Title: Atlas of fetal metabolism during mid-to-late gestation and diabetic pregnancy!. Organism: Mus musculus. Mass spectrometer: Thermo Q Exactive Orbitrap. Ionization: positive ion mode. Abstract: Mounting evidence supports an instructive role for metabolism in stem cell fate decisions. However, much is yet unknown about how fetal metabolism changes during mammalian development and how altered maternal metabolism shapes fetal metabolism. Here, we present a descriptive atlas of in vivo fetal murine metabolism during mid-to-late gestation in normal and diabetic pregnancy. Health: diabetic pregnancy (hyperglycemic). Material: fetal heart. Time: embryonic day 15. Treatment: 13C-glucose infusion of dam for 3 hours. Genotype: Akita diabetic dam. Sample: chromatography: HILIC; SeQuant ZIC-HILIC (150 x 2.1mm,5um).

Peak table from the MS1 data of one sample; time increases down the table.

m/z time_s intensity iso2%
434.7800 87 4.8e5 -
628.1948 87 4.6e5 -
526.3610 87 4.4e5 -
89.6181 87 4.3e5 -
876.5597 87 4.2e5 -
621.3096 87 3.9e5 -
792.5507 87 3.9e5 -
774.5415 87 3.3e5 -
87.1754 87 3.1e5 -
89.8420 87 2.8e5 -
782.5691 90 1.8e7 -
502.3162 90 1.6e7 -
758.5690 90 1.3e7 -
760.5842 90 1.0e7 17
806.5689 90 9.7e6 -
810.6000 90 7.9e6 18
808.5840 90 6.9e6 -
732.5532 90 5.9e6 -
768.5686 90 5.1e6 20
786.6002 90 3.9e6 -
832.5843 90 3.1e6 -
485.2897 90 2.9e6 -
834.6001 90 2.7e6 -
756.5533 90 2.6e6 -
384.7717 90 1.9e6 -
619.6132 90 1.8e6 -
300.1986 90 1.6e6 -
706.5386 90 1.5e6 -
916.5612 90 1.5e6 -
730.5382 90 1.4e6 -
282.3417 90 1.3e6 -
748.5272 90 1.0e6 -
391.2842 90 9.2e5 -
390.3210 90 9.0e5 -
754.5379 90 8.9e5 -
506.2541 90 7.3e5 -
452.3214 90 6.8e5 -
450.3788 90 6.5e5 -
435.3944 90 5.7e5 -
532.3847 90 5.7e5 -
444.3318 90 5.5e5 -
87.0629 90 5.5e5 -
84.5088 90 5.0e5 -
290.1888 90 4.6e5 -
352.3208 90 4.6e5 -
379.2478 90 4.3e5 -
325.3213 90 3.9e5 -
394.3523 90 3.8e5 -
90.0660 90 3.7e5 -
81.3941 90 3.3e5 -
84.3962 90 3.3e5 -
386.2084 90 3.2e5 -
84.6202 90 2.5e5 -
282.2787 93 6.9e8 2
563.5506 93 3.7e8 8
299.3053 93 3.1e7 2
284.2943 93 1.3e7 -
170.1175 93 8.1e6 -
566.5709 93 7.9e6 -
347.2901 93 4.4e6 -
188.1281 93 4.4e6 -
734.5683 93 3.3e6 10
611.5355 93 3.0e6 -
591.5816 93 2.5e6 -
466.1753 93 2.1e6 -
310.3100 93 2.1e6 -
280.3185 93 1.8e6 47
142.1226 93 1.7e6 -
135.0804 93 1.4e6 -
70.5690 93 1.3e6 -
766.5529 93 1.2e6 -
703.5748 93 1.1e6 -
468.1906 93 9.5e5 -
293.1906 93 9.4e5 -
308.2945 93 9.2e5 -
243.6846 93 8.6e5 -
271.2267 93 8.5e5 -
280.2769 93 7.8e5 -
341.3160 93 7.2e5 -
107.0858 93 7.0e5 -
336.3259 93 6.4e5 -
794.6045 93 6.0e5 -
701.5589 93 6.0e5 -
607.5039 93 5.4e5 -
280.3286 93 5.1e5 -
744.5865 93 4.5e5 -
704.5212 93 4.4e5 -
746.5690 93 4.4e5 -
281.9002 93 4.4e5 -
224.2008 93 4.4e5 -
467.3837 93 4.2e5 -
593.5964 93 4.2e5 -
451.1641 93 3.6e5 -
323.3057 93 3.6e5 -
522.2486 93 3.6e5 -
589.5662 93 3.5e5 -
226.1800 93 3.4e5 -
744.5537 93 3.3e5 -
280.2633 95 4.0e8 1
561.5352 95 9.9e7 -
296.2581 95 6.1e7 2
297.2897 95 3.0e7 2
298.2737 95 2.3e7 2
537.5353 95 1.9e7 6
263.2368 95 1.1e7 3
559.5197 95 1.1e7 -
282.2269 95 4.4e6 -
265.2524 95 3.9e6 -
535.5200 95 2.8e6 -
153.0910 95 2.7e6 -
282.4040 95 2.1e6 -
563.5044 95 2.1e6 -
404.2183 95 2.1e6 89
387.1928 95 1.8e6 28
595.5407 95 1.6e6 -
577.5305 95 1.4e6 -
609.5203 95 1.2e6 -
320.2556 95 1.2e6 -
247.2418 95 1.0e6 -
125.0962 95 9.6e5 -
70.0652 95 8.6e5 -
184.1696 95 8.4e5 -
282.3043 95 8.4e5 -
140.8858 95 7.9e5 -
376.3420 95 7.0e5 -
196.1696 95 6.1e5 -
288.2530 95 5.9e5 -
488.3583 95 5.9e5 -
563.1893 95 5.4e5 -
345.2746 95 5.4e5 -
212.2007 95 5.1e5 -
111.0807 95 4.9e5 -
416.2280 95 4.8e5 -
133.1011 95 4.7e5 -
81.0695 95 4.6e5 -
226.2164 95 4.3e5 -
71.0853 95 4.3e5 -
792.5880 95 4.2e5 -
152.1069 95 4.2e5 -
668.4529 95 4.2e5 -
360.2928 95 4.0e5 -
105.0695 95 3.8e5 -
336.2478 95 3.8e5 -
591.5102 95 3.7e5 -
796.5841 95 3.7e5 -
141.1368 95 3.5e5 -
356.2794 95 3.5e5 -
627.5311 95 3.4e5 -
400.3058 95 3.3e5 -
404.1173 95 3.0e5 -
128.1071 95 3.0e5 -
468.3891 95 2.8e5 -
97.1005 95 2.8e5 -
278.2479 98 6.5e7 4
404.2066 98 4.7e7 4
294.2424 98 1.8e7 -
387.1800 98 1.4e7 4
310.2373 98 4.9e6 -
314.2686 98 3.8e6 -
282.3267 98 3.7e6 -
280.2120 98 2.7e6 27
280.3122 98 2.4e6 -
245.2262 98 2.1e6 -
579.5459 98 2.1e6 -
316.3206 98 1.8e6 -
261.2213 98 1.7e6 -
198.1852 98 1.7e6 -
270.2426 98 1.5e6 -
563.4032 98 1.5e6 -
563.6866 98 1.3e6 -
341.2432 98 1.1e6 -
280.1427 98 1.0e6 -
334.2502 98 1.0e6 -
357.2381 98 9.7e5 -
267.1225 98 9.5e5 -
557.5043 98 8.7e5 -
593.5238 98 8.7e5 -
280.2840 98 7.8e5 -
210.1487 98 7.7e5 -
91.2874 98 7.7e5 -
316.2115 98 7.5e5 -
510.5074 98 6.9e5 -
280.2379 98 6.0e5 -
280.2336 98 5.9e5 -
286.2372 98 5.0e5 -
279.1590 98 4.6e5 -
292.2843 98 4.6e5 -
118.0653 98 4.3e5 -
485.3584 98 3.8e5 -
296.2032 98 3.8e5 -
668.4659 98 3.6e5 -
332.2348 98 3.6e5 -
277.2162 98 3.4e5 -
358.3677 98 3.3e5 -
315.3004 98 3.3e5 -
301.3208 98 3.1e5 -
71.0847 98 3.0e5 -
121.0640 98 2.9e5 -
135.1168 98 2.8e5 -
70.8199 98 2.5e5 -
746.6038 98 2.5e5 -
256.2633 101 1.3e7 -
312.2529 101 4.4e6 -
419.1697 101 4.1e6 -
316.2843 101 3.9e6 -
436.1961 101 2.4e6 -
420.2014 101 2.4e6 -
243.1828 101 2.3e6 -
295.2740 101 2.3e6 -
283.1172 101 2.1e6 -
403.1749 101 1.9e6 -
200.2008 101 1.9e6 -
282.1499 101 1.7e6 -
330.2634 101 1.7e6 -
481.4726 101 1.7e6 -
276.2323 101 1.6e6 -
292.2267 101 1.5e6 -
509.5038 101 1.2e6 -
280.1369 101 1.2e6 -
282.2484 101 1.0e6 -
300.2895 101 8.4e5 -
83.0852 101 8.4e5 -
296.2761 101 7.9e5 -
279.2319 101 7.1e5 -
359.2536 101 6.7e5 -
329.2797 101 6.2e5 -
318.2399 101 5.6e5 -
171.1015 101 5.4e5 -
384.2954 101 5.1e5 -
324.2377 101 5.1e5 -
326.2323 101 5.0e5 -
375.2488 101 4.8e5 -
210.1852 101 4.7e5 -
278.1967 101 4.3e5 -
561.3899 101 4.1e5 -
373.2945 101 4.1e5 -
511.5193 101 4.0e5 -
119.0485 101 4.0e5 -
278.2963 101 3.6e5 -
121.1013 101 3.6e5 -
179.1794 101 2.7e5 -
168.1382 101 2.6e5 -
288.2893 104 5.5e6 -
524.3708 104 3.7e6 -
212.1644 104 2.4e6 -
401.1592 104 1.6e6 -
251.1852 104 1.4e6 -
328.2479 104 1.3e6 -
325.2483 104 1.3e6 -
228.2320 104 1.2e6 -
544.3395 104 1.2e6 -
282.4082 104 1.2e6 -
282.2531 104 1.1e6 -
282.3130 104 9.7e5 -
502.2935 104 8.7e5 -
326.2530 104 8.5e5 -
308.2216 104 8.3e5 -
309.2264 104 7.6e5 -
228.1956 104 7.3e5 -
400.3417 104 6.4e5 -
482.3241 104 5.7e5 -
274.0838 104 5.6e5 -
330.3364 104 5.6e5 -
272.1855 104 5.2e5 -
596.5441 104 5.1e5 -
280.2286 104 4.4e5 -
165.1637 104 3.9e5 -
434.1806 104 3.4e5 -
323.2331 104 3.3e5 -
344.2430 104 3.2e5 -
119.0857 104 3.0e5 -
255.1588 104 2.4e5 -
496.3394 107 8.3e6 6
163.1328 107 3.6e6 -
258.2790 107 3.5e6 -
186.1488 107 2.1e6 -
198.1488 107 1.6e6 -
522.3558 107 1.6e6 -
200.1644 107 1.5e6 -
282.2328 107 1.4e6 -
520.3397 107 1.4e6 -
203.1390 107 1.4e6 -
180.1593 107 1.0e6 -
282.2153 107 9.0e5 -
282.2440 107 7.7e5 -
257.2222 107 6.0e5 -
282.3177 107 5.8e5 -
242.1749 107 5.4e5 -
454.2925 107 4.1e5 -
181.1222 107 3.9e5 -
249.1694 107 3.6e5 -
217.1546 107 3.3e5 -
149.1324 107 3.0e5 -
123.0805 107 2.9e5 -
568.3395 107 2.6e5 -
359.3151 107 2.4e5 -
172.1331 109 8.3e7 -
230.2477 109 7.3e6 -
155.1066 109 6.2e6 -
109.1015 109 3.2e6 -
453.4048 109 2.2e6 -
182.1540 109 1.8e6 -
199.1441 109 1.6e6 -
171.1491 109 1.4e6 -
173.1172 109 8.7e5 -
188.1644 109 6.8e5 -
221.1646 109 5.1e5 -
244.1908 109 4.9e5 -
469.1749 109 4.8e5 -
451.3894 109 4.5e5 -
191.1278 109 3.2e5 -
215.1279 109 2.8e5 -
346.2585 109 2.6e5 -
135.1016 112 4.7e6 -
241.1908 112 3.4e6 -
229.1910 112 2.6e6 -
152.1281 112 1.2e6 -
190.1438 112 9.7e5 -
301.2846 112 9.0e5 -
193.1434 112 8.9e5 -
285.2889 112 8.5e5 -
343.2950 112 8.1e5 -
344.2273 112 6.6e5 -
172.1095 112 6.1e5 -
282.3091 112 5.9e5 -
137.0960 112 3.9e5 -
95.0854 112 3.1e5 -
189.1597 112 3.0e5 -
192.1594 115 1.4e8 -
158.1175 115 1.1e7 -
603.3416 115 4.0e6 -
302.1958 115 3.0e6 -
174.1488 115 2.0e6 -
256.1752 115 2.0e6 -
215.1753 115 1.3e6 -
228.1594 115 1.3e6 -
221.1697 115 9.8e5 -
141.0909 115 8.9e5 -
290.1957 115 8.5e5 -
88.0755 115 4.7e5 -
172.0724 115 3.1e5 -
230.1392 115 2.9e5 -
439.3894 115 2.8e5 -
179.0636 115 2.7e5 -
186.1124 115 2.7e5 -
201.1596 118 1.1e8 -
275.1964 118 1.3e7 -
275.1422 118 1.1e7 -
160.1331 118 1.1e7 -
184.1332 118 9.8e6 -
256.1306 118 4.0e6 -
200.1452 118 2.4e6 -
195.1227 118 2.2e6 -
156.1383 118 1.6e6 -
202.1437 118 1.6e6 -
223.1415 118 1.6e6 -
247.1663 118 1.5e6 -
216.1594 118 9.5e5 -
310.2222 118 8.7e5 -
244.1543 118 7.9e5 -
138.1277 118 6.4e5 -
218.1386 118 6.0e5 -
202.1569 118 5.8e5 -
143.1066 118 4.7e5 -
214.1436 118 4.5e5 -
226.1436 118 4.4e5 -
232.1542 118 4.4e5 -
304.2230 118 3.2e5 -
276.1806 118 3.0e5 -
137.0808 118 3.0e5 -
262.1648 118 2.4e5 -
187.1441 121 1.9e6 -
114.0916 121 5.5e5 -
171.1128 124 1.7e6 -
118.0865 124 7.2e5 -
304.2606 124 6.3e5 -
313.3209 124 3.0e5 -
302.2452 124 2.5e5 -
385.3421 127 3.9e5 -
327.3367 127 3.8e5 -
146.1175 127 3.1e5 -
381.2971 127 2.9e5 -
198.0526 130 5.3e6 -
181.0260 130 3.4e6 -
261.1808 130 6.4e5 -
151.0965 130 4.1e5 -
168.1230 130 3.4e5 -
462.2975 130 2.8e5 -
174.0550 130 2.4e5 -
222.0524 133 4.0e5 -
210.1100 133 3.1e5 -
173.1285 133 2.6e5 -
188.1282 136 6.3e6 -
208.1543 136 9.9e5 -
214.1549 136 2.8e5 -
190.1073 136 2.6e5 -
298.0965 139 1.7e6 5
123.0555 152 9.5e6 -
202.1801 155 9.9e5 -
153.0659 161 7.3e5 -
